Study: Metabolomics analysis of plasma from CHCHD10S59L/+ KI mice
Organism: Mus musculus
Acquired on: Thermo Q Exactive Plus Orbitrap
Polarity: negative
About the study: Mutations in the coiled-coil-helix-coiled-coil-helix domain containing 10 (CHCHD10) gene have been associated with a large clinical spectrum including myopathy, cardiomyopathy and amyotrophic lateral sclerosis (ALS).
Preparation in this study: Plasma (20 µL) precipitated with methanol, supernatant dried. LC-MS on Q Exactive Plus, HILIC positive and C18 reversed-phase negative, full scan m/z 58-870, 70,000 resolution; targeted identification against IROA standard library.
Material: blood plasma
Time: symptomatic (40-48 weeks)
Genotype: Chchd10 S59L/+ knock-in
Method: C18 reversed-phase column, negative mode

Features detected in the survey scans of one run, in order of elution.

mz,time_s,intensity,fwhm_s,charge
790.815,46,1.2e6,4,-
814.776,46,8.3e5,3,-
736.756,46,7.9e5,3,-
867.790,46,5.3e5,4,-
84.989,46,4.1e5,6,-
822.763,46,4.0e5,3,-
296.883,46,3.5e5,3,-
518.818,46,3.5e5,2,-
712.795,46,3.1e5,3,-
738.754,46,2.7e5,2,-
766.310,46,2.2e5,3,-
157.011,46,2.1e5,8,-
724.329,46,2.1e5,2,-
774.297,46,2.1e5,2,-
640.818,46,1.8e5,4,-
173.104,47,7.1e5,2,-
241.092,47,6.1e5,2,-
781.284,47,1.9e5,4,-
783.819,47,2.0e5,2,-
238.932,47,1.9e5,3,-
459.947,47,1.8e5,2,-
309.080,47,1.8e5,2,-
115.919,47,6.6e5,1,-
307.998,47,5.6e5,2,-
375.985,47,4.2e5,2,-
788.899,47,4.2e5,2,-
579.927,47,3.9e5,2,-
359.991,47,3.9e5,1,-
647.915,47,3.8e5,1,-
600.908,47,3.1e5,2,-
391.959,47,3.0e5,2,-
240.010,47,3.0e5,2,-
527.935,47,2.8e5,2,-
595.901,47,2.7e5,1,-
443.973,47,2.6e5,2,-
715.830,47,2.6e5,2,-
609.938,47,2.5e5,2,-
819.856,47,2.4e5,2,-
377.067,47,2.1e5,1,-
323.972,47,2.0e5,2,-
835.832,47,2.0e5,2,-
595.923,47,1.9e5,2,-
563.953,47,1.9e5,1,-
335.009,47,1.8e5,1,-
568.961,47,1.2e6,2,1
479.919,47,9.3e5,2,-
547.906,47,8.6e5,2,-
636.949,47,8.6e5,2,-
615.894,47,7.0e5,2,-
584.935,47,6.9e5,2,1
516.948,47,6.8e5,2,-
156.027,47,6.8e5,3,-
652.923,47,6.0e5,2,-
631.868,47,5.9e5,2,-
720.911,47,5.8e5,2,-
199.033,47,5.8e5,2,-
531.933,47,5.4e5,2,-
427.905,47,5.0e5,2,-
620.975,47,5.0e5,2,-
495.893,47,4.5e5,2,-
683.882,47,4.4e5,2,-
699.856,47,4.3e5,2,-
292.003,47,4.3e5,1,-
668.897,47,3.9e5,2,-
599.921,47,3.6e5,2,-
736.885,47,3.5e5,2,-
511.939,47,3.2e5,1,-
767.844,47,2.8e5,2,-
688.963,47,2.6e5,2,-
625.911,47,2.5e5,2,-
751.870,47,2.5e5,2,-
427.978,47,2.4e5,1,-
804.873,47,2.3e5,2,-
647.843,47,2.3e5,2,-
856.884,47,2.2e5,2,-
145.097,47,2.0e5,5,-
667.908,47,2.0e5,1,-
443.952,47,1.8e5,1,-
489.937,47,1.7e5,2,-
411.932,48,1.1e6,2,-
259.982,48,1.0e6,3,-
322.014,48,9.6e5,2,-
343.944,48,9.2e5,2,-
229.023,48,7.2e5,3,-
390.001,48,6.4e5,2,-
448.960,48,5.2e5,2,-
207.968,48,4.9e5,3,-
473.963,48,4.9e5,2,-
563.880,48,4.8e5,2,-
337.988,48,4.7e5,2,-
297.011,48,4.3e5,2,-
380.972,48,3.2e5,2,-
457.989,48,3.2e5,2,-
541.950,48,3.0e5,2,-
557.924,48,2.4e5,2,-
359.918,48,2.4e5,1,-
525.976,48,2.2e5,2,-
693.899,48,2.2e5,2,-
421.949,48,1.9e5,1,-
677.925,48,1.9e5,1,-
509.923,48,1.8e5,2,-
761.886,48,1.8e5,1,-
254.026,48,7.1e5,2,-
463.945,48,6.0e5,2,-
292.059,48,3.8e5,2,-
275.956,48,2.7e5,2,-
79.956,48,2.1e5,1,-
371.990,48,2.0e5,2,-
579.854,48,1.8e5,2,-
236.015,48,7.6e5,2,-
168.027,48,5.2e5,3,-
120.037,48,5.0e5,1,-
405.975,48,4.8e5,2,1
304.003,48,4.0e5,2,-
422.850,48,3.1e5,3,-
202.012,48,3.0e5,2,-
319.977,48,2.6e5,2,-
214.033,48,2.5e5,3,-
462.013,48,2.2e5,2,-
387.964,48,2.1e5,2,-
265.048,48,2.1e5,2,-
326.038,48,1.8e5,2,-
446.039,48,1.8e5,3,-
511.995,48,1.8e5,1,-
360.046,48,1.8e5,2,-
72.992,49,9.3e5,1,-
78.958,49,4.8e5,1,-
378.051,49,3.4e5,2,-
271.004,49,2.3e5,2,-
323.979,49,2.1e5,3,-
394.025,49,2.0e5,2,-
361.037,49,1.8e5,2,-
309.024,49,5.8e5,2,-
310.064,49,5.0e5,2,-
354.862,49,3.1e5,3,-
490.837,49,2.3e5,3,-
359.120,49,1.0e6,3,-
458.889,49,2.8e5,3,-
542.851,49,2.7e5,2,-
258.050,49,1.9e5,2,-
322.914,49,1.1e6,3,-
338.888,49,1.0e6,3,-
334.025,49,6.5e5,2,-
370.089,49,6.3e5,2,-
390.902,49,5.9e5,3,-
58.005,49,5.8e5,3,-
402.012,49,5.7e5,2,-
474.863,49,5.1e5,2,-
485.974,49,3.9e5,1,-
417.986,49,3.6e5,2,-
373.949,49,3.3e5,3,-
470.000,49,3.2e5,1,-
99.044,49,2.6e5,2,-
316.906,49,2.6e5,2,-
553.961,49,2.4e5,1,-
74.023,49,2.2e5,4,-
501.948,49,1.9e5,1,-
261.023,50,6.6e5,2,-
406.876,50,6.1e5,3,-
73.028,50,4.0e5,3,-
349.999,50,3.8e5,2,-
214.023,50,3.0e5,2,-
115.039,50,2.9e5,3,-
112.015,50,2.8e5,2,-
286.875,50,2.1e5,2,-
184.915,50,2.1e5,4,-
270.901,50,1.1e6,3,-
284.099,50,1.0e6,2,-
266.037,50,7.4e5,2,-
83.013,50,7.4e5,3,-
232.026,50,5.7e5,2,-
186.938,50,4.8e5,2,-
318.009,50,4.1e5,2,-
333.009,50,2.9e5,2,-
413.034,50,2.5e5,2,-
375.103,50,2.3e5,2,-
112.050,50,2.3e5,2,-
506.064,50,1.9e5,2,-
154.061,50,1.2e6,6,1
99.007,50,9.4e5,3,-
267.084,50,8.2e5,1,-
289.987,50,7.5e5,3,-
237.974,50,6.1e5,2,-
357.975,50,4.9e5,2,-
438.076,50,4.3e5,2,-
305.961,50,4.2e5,3,-
250.093,50,3.7e5,3,-
129.018,50,3.5e5,3,-
147.029,50,3.4e5,4,-
125.006,50,3.1e5,3,-
227.077,50,2.5e5,2,-
376.974,50,2.5e5,1,-
155.045,50,2.5e5,2,-
159.029,50,2.4e5,2,-
480.019,50,2.0e5,2,-
127.050,50,1.2e6,4,-
177.040,50,1.2e6,3,-
250.021,50,9.9e5,2,-
354.152,50,9.9e5,2,-
269.088,50,8.8e5,2,1
